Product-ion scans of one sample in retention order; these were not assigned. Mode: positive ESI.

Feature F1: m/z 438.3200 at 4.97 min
109.0615 11; 131.0874 8; 138.1362 9; 144.1037 8; 157.1209 7; 169.1500 8; 175.1042 9; 179.1167 8; 186.1868 10; 199.1493 8; 205.0520 8; 217.1424 8; 231.1085 10; 231.1963 8; 268.1578 8; 276.1244 8; 301.1762 9; 438.3206 100

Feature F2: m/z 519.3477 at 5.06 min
109.0657 9; 165.0646 5; 210.1133 5; 293.1536 5; 321.2587 5; 329.2191 5; 333.1131 6; 343.1798 6; 362.1731 7; 408.1460 6; 429.2320 6; 436.2498 5; 461.2833 5; 483.3352 6; 499.3026 6; 517.2778 9; 517.3076 8; 519.3508 100

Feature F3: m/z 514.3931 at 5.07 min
131.1067 74; 132.1111 29; 135.0825 29; 159.0966 27; 211.0786 27; 223.1383 30; 239.1271 30; 239.1610 34; 241.1082 27; 292.2371 30; 346.1968 27; 351.1425 29; 372.2975 34; 417.2714 49; 477.3151 52; 497.3615 51; 512.3607 33; 514.3962 100

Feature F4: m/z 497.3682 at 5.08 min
117.0926 33; 118.0946 19; 125.1013 24; 131.1087 100; 161.1048 21; 177.1339 20; 211.1334 23; 213.1348 19; 227.1385 22; 233.0742 45; 233.1778 20; 291.2029 25; 367.1891 20; 375.1347 20; 381.0948 46; 381.1760 20; 479.8387 20; 495.3024 26

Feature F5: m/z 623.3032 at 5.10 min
187.0983 10; 191.1130 8; 207.0302 8; 209.0783 10; 221.1519 9; 227.1266 14; 265.1758 11; 270.0167 9; 337.1100 11; 379.2425 9; 418.2459 9; 435.1988 12; 437.2152 14; 540.0083 8; 568.2003 11; 603.3788 16; 621.4184 18; 623.3007 100

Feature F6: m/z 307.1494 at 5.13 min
115.0762 23; 121.1046 22; 151.1186 26; 155.0957 22; 181.0813 29; 189.1194 26; 209.0728 24; 227.0609 32; 228.1063 23; 230.1562 27; 236.9336 27; 252.1289 23; 263.0809 100; 281.0931 26; 291.1939 26; 298.1636 24; 299.1460 31; 307.1463 59

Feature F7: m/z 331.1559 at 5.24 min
113.0636 13; 133.1061 17; 139.1234 14; 148.9882 100; 149.0374 14; 149.0617 15; 149.1322 13; 167.0009 13; 193.1639 13; 231.0329 12; 247.1696 12; 248.0847 14; 255.2115 14; 295.2988 14; 296.2226 13; 312.2281 13; 329.2079 15; 331.1561 49

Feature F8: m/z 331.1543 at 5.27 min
141.0586 14; 143.0905 13; 147.0844 15; 148.9887 100; 149.1007 16; 155.1030 18; 167.0005 24; 169.1190 13; 193.1170 15; 205.1519 18; 234.1491 18; 268.2628 33; 269.2717 15; 280.1998 15; 295.2292 14; 314.1772 15; 329.3583 13; 331.1549 47

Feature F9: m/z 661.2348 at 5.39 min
239.1322 15; 257.1420 16; 275.1529 14; 278.2887 26; 291.2697 8; 308.2954 51; 309.2907 14; 310.3078 7; 326.3019 12; 334.0970 7; 344.3145 99; 345.3213 31; 347.1196 10; 365.1292 19; 371.2416 7; 383.1436 7; 659.4121 7; 661.2348 100

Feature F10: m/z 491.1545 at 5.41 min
105.0332 9; 149.0595 19; 150.0643 4; 160.9893 4; 197.0125 3; 215.0216 4; 223.0296 4; 249.0448 2; 285.0625 4; 334.0971 100; 335.1006 9; 336.0812 3; 371.0785 7; 389.0903 6; 397.0975 3; 475.1064 14; 476.1085 3; 489.3370 3

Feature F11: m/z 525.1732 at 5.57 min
81.0722 18; 93.0717 19; 99.0798 37; 111.0799 19; 175.0701 16; 177.1288 19; 216.1782 16; 228.1212 19; 239.1272 17; 245.1576 17; 263.1562 19; 321.2196 21; 331.1752 16; 332.2488 17; 341.2312 20; 510.3620 16; 523.3414 33; 525.1731 100

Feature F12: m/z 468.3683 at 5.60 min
91.0558 23; 95.0727 27; 101.0654 28; 107.0866 24; 110.1037 29; 115.1100 34; 126.1014 30; 135.1659 27; 165.0877 29; 171.0618 24; 173.1309 25; 211.1452 30; 229.1059 25; 291.2070 24; 327.1107 25; 435.3230 44; 452.3136 39; 468.3712 100

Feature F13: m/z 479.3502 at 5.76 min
139.0716 23; 168.1077 23; 169.1006 23; 179.1085 26; 191.1843 21; 193.0807 30; 199.1519 25; 211.1709 23; 220.1635 23; 268.1804 23; 282.1328 26; 296.2935 100; 298.3057 28; 342.1840 24; 375.2270 23; 403.2758 27; 477.2488 25; 479.3491 66

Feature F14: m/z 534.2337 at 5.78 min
111.0818 14; 121.1013 16; 126.0967 13; 139.1115 13; 149.0602 100; 173.1018 13; 177.0914 16; 193.0811 19; 213.1637 15; 245.1342 13; 307.1184 46; 308.1220 20; 331.2326 14; 333.2095 16; 483.3434 16; 531.3231 15; 531.3533 16; 532.3762 20

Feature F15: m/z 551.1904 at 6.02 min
107.0845 38; 149.0587 34; 150.0641 28; 193.0850 100; 253.1796 27; 283.2216 28; 306.0971 27; 318.6692 35; 341.1170 45; 353.0934 28; 365.1445 31; 485.3033 31; 533.3622 31; 544.2902 30; 548.4984 28; 549.2570 28; 549.3403 32; 549.3766 43

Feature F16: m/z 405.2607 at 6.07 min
105.0275 6; 163.0739 54; 164.0581 5; 164.1015 5; 173.1335 6; 184.0734 5; 227.1537 6; 272.2499 5; 279.2273 5; 303.0837 6; 303.1357 8; 335.2502 5; 343.1704 5; 345.2194 5; 389.3143 5; 389.8882 5; 390.3248 5; 405.2607 100

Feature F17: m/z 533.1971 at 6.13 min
92.0599 11; 105.0348 22; 138.0659 13; 160.9900 16; 163.0789 18; 178.9993 18; 280.1528 12; 319.0512 18; 362.1257 100; 363.1256 14; 381.0436 12; 381.1092 20; 382.1067 14; 399.1073 15; 449.2770 12; 503.1461 18; 515.3311 13; 518.3101 13

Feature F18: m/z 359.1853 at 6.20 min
81.0723 21; 99.0830 24; 105.0334 24; 133.0876 25; 148.9182 19; 148.9856 47; 163.0779 100; 166.9838 19; 173.0965 27; 201.1240 22; 205.1031 21; 209.1154 19; 235.0913 22; 242.2534 19; 265.2468 18; 300.3125 19; 343.2569 21; 357.1948 25

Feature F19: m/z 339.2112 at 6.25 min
109.1112 22; 113.0592 19; 137.0567 22; 138.1266 23; 160.1530 25; 201.1832 18; 202.1079 24; 203.1139 20; 225.0091 24; 231.1081 33; 262.1549 27; 264.2388 19; 279.2599 31; 283.1444 19; 289.1331 37; 307.1424 17; 337.1027 31; 339.2152 100

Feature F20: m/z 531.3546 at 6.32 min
107.0824 14; 125.0969 19; 131.0691 15; 141.0940 14; 195.1007 15; 212.1359 15; 221.1725 17; 228.1992 14; 235.1984 15; 266.2209 15; 283.1821 20; 293.2081 26; 343.2559 16; 363.2084 16; 411.2718 14; 529.3268 29; 529.3657 22; 531.3541 100

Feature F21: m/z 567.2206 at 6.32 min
115.0736 8; 123.0849 8; 151.0964 8; 167.1152 7; 189.0291 7; 203.1827 7; 227.1986 10; 229.0122 8; 269.1861 7; 383.2006 8; 418.7305 7; 445.1869 7; 446.1793 10; 533.3480 7; 563.3999 9; 564.4030 18; 564.8724 9; 567.2207 100

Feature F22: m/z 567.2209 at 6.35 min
97.1068 18; 111.0862 17; 155.0708 15; 177.1129 17; 195.1314 14; 233.1719 18; 253.1511 14; 274.1393 16; 281.1723 17; 325.2834 18; 446.2057 16; 470.7219 18; 560.1684 15; 563.8272 18; 564.3914 22; 564.8349 18; 565.3729 18; 567.2251 100

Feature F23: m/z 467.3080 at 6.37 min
83.0514 21; 115.1022 20; 117.0910 22; 118.0947 25; 125.0658 20; 149.0982 19; 197.1198 18; 203.1232 19; 232.1391 22; 239.1456 18; 301.0968 18; 307.2234 20; 340.2091 18; 452.3430 19; 464.3005 18; 465.2686 30; 465.8047 22; 467.3063 100

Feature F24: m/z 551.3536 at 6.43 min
113.0573 6; 137.1293 6; 165.0876 8; 183.1450 7; 221.1396 6; 222.1539 7; 265.1595 6; 267.0306 6; 287.1562 6; 303.1389 7; 321.2800 7; 353.1941 7; 394.2451 8; 397.2481 7; 454.2593 8; 465.2487 9; 549.3671 13; 551.3554 100

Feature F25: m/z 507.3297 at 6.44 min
91.0938 4; 99.0831 4; 101.0173 5; 133.0838 6; 155.0980 5; 188.0747 4; 209.1127 4; 222.1598 5; 227.1235 4; 267.1647 4; 414.3004 4; 479.7995 4; 485.9260 4; 487.3450 4; 498.4911 4; 504.3551 4; 505.3042 4; 507.3309 100

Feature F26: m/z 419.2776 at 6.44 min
97.0655 8; 97.0989 7; 105.0335 7; 161.1301 6; 163.0766 7; 163.1359 6; 171.0460 6; 177.1127 11; 254.1976 6; 255.0397 7; 288.1626 6; 294.1465 7; 295.2097 6; 324.2173 6; 383.3292 8; 401.1953 7; 417.2444 7; 419.2748 100

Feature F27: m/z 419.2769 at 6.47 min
81.0689 4; 85.1039 4; 89.0611 5; 105.0337 4; 131.0693 6; 139.1048 3; 163.0779 7; 171.0697 4; 177.1183 7; 221.1332 4; 232.1272 4; 233.0809 5; 257.0221 4; 327.2081 4; 399.2612 4; 417.2206 6; 417.3467 5; 419.2778 100

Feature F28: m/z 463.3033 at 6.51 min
87.0421 15; 89.0611 21; 97.0991 16; 113.1316 25; 121.1003 15; 133.0880 13; 154.0880 15; 163.0828 12; 164.1017 15; 177.1136 13; 221.1403 17; 230.0626 12; 243.1197 12; 269.1800 13; 333.1964 14; 457.3086 13; 461.2891 20; 463.3053 100

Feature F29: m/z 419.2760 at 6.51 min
123.1182 15; 133.0865 29; 136.0078 21; 164.1502 17; 171.0646 21; 177.1157 17; 178.1216 26; 229.0699 17; 258.1473 32; 283.1749 16; 309.1852 21; 351.2028 16; 374.1757 24; 397.2410 22; 401.1841 16; 402.2618 22; 417.2589 16; 419.2799 100

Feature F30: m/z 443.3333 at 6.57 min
111.0774 7; 121.1008 8; 151.1131 7; 158.1305 6; 173.1302 7; 191.1784 7; 221.1452 9; 222.1443 7; 224.0808 8; 243.0688 7; 358.1469 9; 394.2124 7; 395.1896 7; 423.3546 14; 424.3800 10; 441.3188 11; 441.3582 7; 443.3355 100

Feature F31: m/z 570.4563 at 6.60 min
113.1247 11; 117.0901 11; 133.0841 30; 171.0977 11; 177.1124 12; 184.0701 11; 191.1757 11; 251.1233 10; 277.1173 11; 279.1199 11; 279.2297 10; 354.2270 10; 371.2299 11; 391.7097 11; 553.4282 15; 554.6187 11; 555.4402 17; 570.4565 100

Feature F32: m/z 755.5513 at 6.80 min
99.0815 28; 101.0970 6; 115.0761 12; 117.0919 5; 157.1228 100; 158.1262 15; 175.1337 10; 215.1650 29; 233.1742 11; 273.2074 10; 274.2081 4; 291.2172 8; 331.2505 5; 349.2576 4; 751.5186 3; 752.5230 5; 753.5243 3; 755.5507 10

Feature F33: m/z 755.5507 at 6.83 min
99.0800 19; 101.0965 10; 115.0752 7; 117.0932 12; 157.1227 100; 158.1268 13; 159.1362 4; 175.1337 8; 215.1645 34; 216.1676 5; 233.1731 15; 273.2065 11; 291.2156 9; 331.2490 4; 407.2968 4; 465.3394 5; 711.4190 4; 755.5554 7

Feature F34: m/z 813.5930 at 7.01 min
99.0810 15; 101.0965 5; 115.0756 9; 117.0900 5; 157.1227 100; 158.1260 9; 175.1324 10; 215.1651 41; 216.1653 5; 233.1751 16; 273.2055 10; 274.2117 4; 291.2158 5; 331.2479 9; 349.2569 4; 389.2904 4; 465.3392 4; 813.5938 11

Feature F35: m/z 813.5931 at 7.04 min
99.0809 14; 101.0975 5; 115.0761 9; 117.0912 9; 157.1233 100; 158.1257 9; 159.1382 3; 175.1333 8; 215.1655 37; 216.1694 3; 233.1747 11; 234.1785 3; 273.2062 13; 291.2162 6; 331.2484 4; 349.2561 5; 407.2962 3; 813.5914 9

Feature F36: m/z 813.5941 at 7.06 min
99.0807 23; 101.0970 5; 115.0751 10; 117.0912 10; 133.0853 4; 157.1225 100; 158.1252 14; 159.1353 5; 175.1329 15; 215.1645 55; 216.1682 6; 233.1746 17; 273.2063 14; 291.2190 7; 331.2453 6; 349.2596 9; 408.3032 4; 813.5901 12

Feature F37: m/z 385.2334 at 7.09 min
99.0841 62; 115.1140 80; 132.9775 44; 135.1056 47; 188.0255 42; 203.0890 43; 207.0074 44; 209.0350 100; 211.0264 41; 231.1902 39; 236.0573 48; 247.0462 38; 262.0683 43; 289.1573 38; 290.1572 43; 305.0870 65; 363.1134 38; 383.7317 38

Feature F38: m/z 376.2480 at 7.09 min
93.0677 7; 115.1141 8; 174.0875 16; 197.1337 7; 202.1280 7; 203.1127 12; 231.0920 11; 232.1295 12; 249.1001 11; 263.1161 8; 271.1185 6; 305.1220 7; 307.1586 7; 320.1922 7; 347.1714 17; 347.7509 7; 350.2063 7; 376.2487 100

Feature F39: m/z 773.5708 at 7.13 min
115.1108 21; 117.0947 19; 123.1203 13; 173.1539 47; 191.1674 14; 231.1951 26; 249.2045 44; 289.2369 25; 290.2422 14; 307.2537 38; 407.2856 13; 423.3483 16; 461.2857 13; 486.3040 16; 570.1911 13; 577.4900 16; 713.5386 100; 714.5361 20

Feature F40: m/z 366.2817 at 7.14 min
81.0330 22; 83.0877 29; 99.0039 21; 101.0934 21; 115.1134 86; 117.0910 100; 151.0989 21; 159.1394 27; 161.0266 24; 173.1542 43; 175.1329 52; 175.2150 22; 219.0159 28; 233.1748 43; 234.1735 23; 271.1535 23; 283.3287 30; 291.2088 32

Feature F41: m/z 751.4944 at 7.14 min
143.0667 9; 161.1328 9; 180.0749 12; 195.1731 8; 219.1780 11; 232.2211 9; 259.1110 8; 286.0908 9; 334.1609 8; 340.1505 8; 376.1154 9; 387.2267 11; 397.2325 9; 438.2404 12; 454.3403 8; 621.8608 9; 630.1920 10; 751.4927 100

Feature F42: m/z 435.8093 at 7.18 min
89.0598 57; 99.0792 100; 112.1213 65; 113.1347 93; 115.0801 58; 125.0592 53; 133.0845 93; 135.1173 53; 170.0163 53; 239.1508 83; 252.1287 68; 265.1662 68; 275.2252 58; 375.2110 70; 393.2023 60; 425.8064 68; 427.7947 55; 428.3057 77

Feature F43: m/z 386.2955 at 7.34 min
101.0955 3; 115.0739 13; 115.1122 51; 116.1146 12; 117.0917 100; 117.1130 5; 118.0949 9; 135.0988 4; 173.1531 30; 175.1339 62; 176.1373 11; 233.1755 31; 234.1800 8; 251.1874 8; 291.2170 8; 309.2260 4; 310.2173 4; 349.2577 4

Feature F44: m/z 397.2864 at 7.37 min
81.0316 40; 99.0801 12; 107.0704 12; 115.0752 10; 115.1124 70; 116.1155 15; 117.0913 100; 173.1539 70; 175.1330 70; 191.1636 11; 231.1944 29; 233.1725 39; 234.1812 20; 255.1512 10; 291.2167 19; 309.2242 13; 369.2585 10; 371.2397 12

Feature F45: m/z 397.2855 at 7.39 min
81.0314 28; 87.0430 17; 115.1129 51; 116.1141 20; 117.0922 100; 141.1768 14; 159.1393 19; 173.1537 44; 174.1588 14; 175.1351 62; 176.1358 19; 187.1499 16; 218.1089 15; 233.1747 50; 291.2159 27; 311.2224 14; 349.2654 14; 369.2680 15

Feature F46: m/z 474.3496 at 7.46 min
81.0324 13; 99.0815 49; 115.0756 22; 117.0914 68; 135.1012 7; 157.1230 100; 158.1271 9; 175.1341 58; 176.1361 10; 215.1657 26; 233.1746 42; 234.1786 7; 291.2182 17; 331.2496 9; 349.2614 8; 371.2439 7; 471.3605 7; 472.3688 7

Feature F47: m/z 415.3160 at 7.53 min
87.0443 4; 101.0957 10; 115.0748 12; 115.1127 52; 117.0915 100; 118.0959 11; 173.1536 22; 175.1331 77; 176.1373 12; 231.1977 4; 233.1752 32; 234.1789 5; 251.1829 7; 291.2185 11; 292.2201 5; 309.2251 9; 350.2600 4; 407.2993 4

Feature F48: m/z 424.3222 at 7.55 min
99.0805 4; 101.0961 5; 115.0761 8; 115.1125 78; 116.1165 5; 117.0914 100; 118.0945 6; 135.1031 4; 173.1193 4; 173.1540 42; 174.1548 5; 175.1335 74; 176.1364 7; 231.1964 8; 233.1756 38; 234.1783 5; 291.2176 17; 349.2603 6

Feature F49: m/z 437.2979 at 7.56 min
101.0953 13; 114.0419 14; 115.0906 13; 115.1127 54; 116.1149 17; 173.1514 100; 174.1253 13; 220.1696 13; 231.1943 22; 232.1268 16; 289.2420 15; 305.1290 13; 331.2111 26; 381.7400 17; 389.2529 16; 429.2896 17; 434.7890 26; 437.3008 50

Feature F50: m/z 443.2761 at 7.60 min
151.1112 49; 159.1444 42; 173.1539 100; 175.1201 40; 191.0113 55; 207.0215 42; 209.0338 42; 235.1802 46; 247.0446 83; 250.0397 42; 251.0578 81; 289.0981 48; 293.0957 44; 361.3381 62; 423.1877 55; 441.3669 46; 441.7664 52; 443.2752 100

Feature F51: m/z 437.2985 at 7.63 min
99.0417 7; 115.1108 15; 117.0934 13; 138.1014 7; 173.1547 9; 174.1835 6; 175.1310 12; 185.1425 7; 197.1146 7; 215.1286 8; 216.1375 7; 227.0640 9; 232.1365 7; 331.2372 7; 371.2423 8; 372.2406 7; 429.2884 9; 437.2978 100

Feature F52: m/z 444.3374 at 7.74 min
99.0805 4; 101.0961 3; 115.0752 8; 115.1120 48; 116.1146 3; 117.0914 100; 118.0934 7; 135.1013 5; 173.1194 3; 173.1538 23; 175.1333 44; 176.1353 6; 233.1753 27; 251.1854 4; 291.2167 8; 309.2259 5; 349.2580 6; 407.2975 3

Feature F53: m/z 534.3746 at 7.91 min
81.0345 12; 81.0690 16; 99.0813 44; 101.0960 24; 115.0780 22; 117.0917 68; 157.1221 100; 158.1261 11; 175.1331 46; 176.1349 13; 215.1658 19; 216.1708 11; 233.1757 63; 234.1755 18; 235.1615 10; 291.2186 20; 407.3031 14; 487.3221 11

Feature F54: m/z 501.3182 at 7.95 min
115.1131 62; 173.1541 35; 175.1369 21; 189.0103 22; 205.0030 25; 207.0138 39; 209.0334 27; 231.0574 24; 235.1831 21; 247.0456 50; 249.0429 29; 290.1641 23; 305.1202 21; 308.0896 27; 363.1287 29; 365.1494 24; 481.3494 23; 501.3175 100

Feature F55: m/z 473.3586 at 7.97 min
99.0812 3; 101.0962 7; 115.0756 7; 115.1123 49; 117.0920 100; 118.0951 5; 173.1541 37; 174.1569 6; 175.1336 56; 176.1369 3; 233.1754 23; 234.1786 4; 251.1849 2; 291.2184 8; 292.2212 3; 349.2591 5; 367.2689 3; 407.3020 3

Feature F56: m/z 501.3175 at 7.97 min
115.1128 49; 117.0929 17; 143.0500 17; 173.1548 17; 189.0082 15; 191.0189 28; 203.0976 14; 209.0377 20; 211.0280 21; 233.1718 20; 247.0442 40; 249.0660 21; 305.1082 22; 307.1031 21; 423.1708 20; 423.1949 23; 463.2221 16; 501.3184 100

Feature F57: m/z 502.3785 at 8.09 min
99.0811 11; 101.0969 9; 115.0766 11; 115.1117 63; 116.1153 7; 117.0910 100; 118.0938 5; 135.1015 9; 159.1360 6; 173.1177 4; 173.1536 51; 174.1589 5; 175.1326 56; 176.1357 15; 231.1938 7; 233.1749 33; 291.2145 15; 349.2578 4

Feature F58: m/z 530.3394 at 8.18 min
115.1126 36; 117.0901 17; 173.1157 21; 173.1553 19; 189.0029 14; 193.0211 14; 194.0208 13; 231.1958 25; 247.0471 23; 249.0636 21; 251.0595 13; 307.1008 19; 309.1044 21; 365.1506 18; 378.2166 15; 424.1913 14; 463.2283 13; 530.3392 100

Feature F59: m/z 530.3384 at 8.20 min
115.1111 78; 117.0906 89; 175.1390 55; 191.0200 74; 209.0334 100; 231.0530 52; 231.1893 69; 247.0517 75; 265.0578 46; 289.0898 62; 291.2130 56; 305.0876 74; 307.0989 91; 309.1024 52; 319.6807 51; 365.1392 48; 367.1586 44; 481.2271 53

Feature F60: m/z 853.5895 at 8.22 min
115.0698 24; 137.1275 31; 155.0689 24; 159.1400 24; 175.1313 23; 192.1586 21; 358.1985 33; 467.2993 55; 467.8246 38; 589.3153 33; 605.4407 26; 641.4425 23; 666.8628 22; 670.9575 22; 691.4830 23; 727.9974 24; 850.6597 29; 851.6082 100

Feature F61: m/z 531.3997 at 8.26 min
77.0601 7; 99.0804 10; 101.0964 12; 115.0769 17; 115.1126 63; 116.1159 5; 117.0918 99; 118.0965 10; 135.1018 13; 157.1214 6; 159.1408 9; 173.1538 45; 174.1574 10; 175.1333 100; 231.1967 11; 233.1759 45; 291.2186 20; 349.2591 7

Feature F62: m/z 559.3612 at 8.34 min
115.1124 72; 173.1510 42; 175.1337 70; 189.0040 41; 191.0051 39; 207.0104 44; 209.0245 53; 210.0378 35; 211.0246 32; 233.1740 38; 247.0464 41; 249.0423 47; 305.0895 32; 349.2360 33; 481.2298 46; 539.2733 28; 553.9392 29; 559.3563 100

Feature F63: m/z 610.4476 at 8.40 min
99.0813 32; 115.0735 17; 117.0909 100; 137.0610 10; 157.1223 99; 158.1258 16; 166.0708 11; 166.1221 11; 175.1310 49; 177.1401 11; 215.1640 14; 231.1558 13; 233.1748 43; 234.1766 32; 260.1427 11; 291.2165 28; 349.2573 12; 350.2605 12

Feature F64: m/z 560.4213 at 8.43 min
99.0817 10; 101.0947 6; 115.0756 8; 115.1118 61; 117.0912 100; 118.0945 15; 135.1016 8; 173.1529 62; 174.1564 13; 175.1328 92; 176.1364 15; 231.1929 9; 233.1740 36; 234.1793 8; 291.2178 6; 292.2223 5; 309.2207 5; 349.2540 6

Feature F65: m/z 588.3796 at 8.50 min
114.9221 15; 115.1133 26; 117.0941 12; 159.9697 13; 173.1538 20; 173.1913 14; 175.1423 14; 193.0148 12; 209.0319 18; 212.0231 13; 233.1888 17; 247.0582 17; 249.0429 13; 263.0595 12; 305.0890 15; 423.1995 13; 482.2463 22; 588.3801 100

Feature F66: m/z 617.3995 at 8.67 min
101.0882 25; 114.9422 25; 115.1150 52; 117.0937 56; 173.1528 39; 175.1351 63; 207.0191 37; 292.1046 25; 307.1086 45; 365.1510 34; 367.1389 25; 445.3263 27; 465.3553 37; 524.3991 30; 540.2877 26; 613.4422 26; 615.8763 25; 617.4035 100

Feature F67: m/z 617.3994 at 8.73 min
101.0859 19; 115.1136 58; 117.0914 29; 173.1561 100; 175.1327 74; 176.1425 16; 189.1561 18; 191.0201 22; 231.1492 18; 247.0482 38; 249.0405 22; 271.1320 16; 307.1038 16; 365.0917 17; 365.1484 22; 425.1841 17; 615.8972 17; 617.4048 80

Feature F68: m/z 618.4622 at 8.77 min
99.0812 8; 101.0968 22; 115.0767 12; 115.1127 69; 116.1160 6; 117.0921 97; 118.0956 6; 135.1037 5; 173.1549 93; 174.1572 11; 175.1339 100; 176.1370 8; 231.1969 13; 233.1762 48; 234.1816 7; 291.2169 19; 349.2602 13; 407.3015 6

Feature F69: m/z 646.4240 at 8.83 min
99.0815 23; 115.0997 31; 115.1160 78; 163.9720 25; 173.1523 42; 175.1306 34; 191.0201 36; 209.0374 26; 233.1688 31; 247.0490 69; 249.0395 30; 263.0440 26; 290.1551 25; 307.0800 26; 366.1802 24; 481.2248 32; 482.2345 28; 646.4261 100

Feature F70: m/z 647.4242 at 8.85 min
115.1128 67; 173.1545 100; 191.0177 33; 203.0956 34; 209.0211 25; 211.0302 25; 233.1737 31; 247.0528 39; 249.0625 25; 254.0780 40; 260.1580 27; 290.0906 29; 291.2159 38; 305.2207 25; 307.1040 26; 423.2105 24; 645.4838 30; 647.4261 47

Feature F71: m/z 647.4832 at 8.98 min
101.0962 17; 115.0765 17; 115.1123 75; 116.1163 10; 117.0916 100; 118.0941 5; 157.1247 5; 173.1546 94; 174.1573 9; 175.1334 62; 176.1371 7; 231.1957 19; 233.1756 41; 234.1779 7; 291.2178 18; 349.2593 8; 407.3023 7; 465.3448 6

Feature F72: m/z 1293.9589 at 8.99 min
101.0964 6; 115.1129 35; 116.1160 5; 117.0920 12; 173.1543 100; 174.1578 17; 175.1351 15; 191.1606 4; 231.1952 26; 232.1995 8; 233.1790 7; 249.2070 10; 289.2383 18; 309.2540 4; 347.2760 5; 365.2895 10; 423.3332 7; 1293.9567 22

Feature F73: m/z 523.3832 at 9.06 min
268.2989 50; 271.3148 69; 298.3326 66; 298.3636 100; 478.4410 66; 517.3423 41; 519.2011 37; 520.4906 34

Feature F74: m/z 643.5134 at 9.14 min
115.0728 14; 115.1252 19; 117.0924 15; 141.1204 12; 173.1470 10; 173.1653 11; 175.1254 17; 175.1336 14; 176.1366 34; 233.1907 17; 251.1846 17; 289.2056 13; 291.2106 18; 294.1952 11; 300.1307 3; 309.2170 11; 643.5157 100

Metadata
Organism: Homo sapiens
Acquired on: maXis
Sample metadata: clinical group: healthy; material: skin swab, armpit; time: Week 11; method: reverse phase C18, positive ESI, Maxis Impact II
Data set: Lululemon clothes study
Accession: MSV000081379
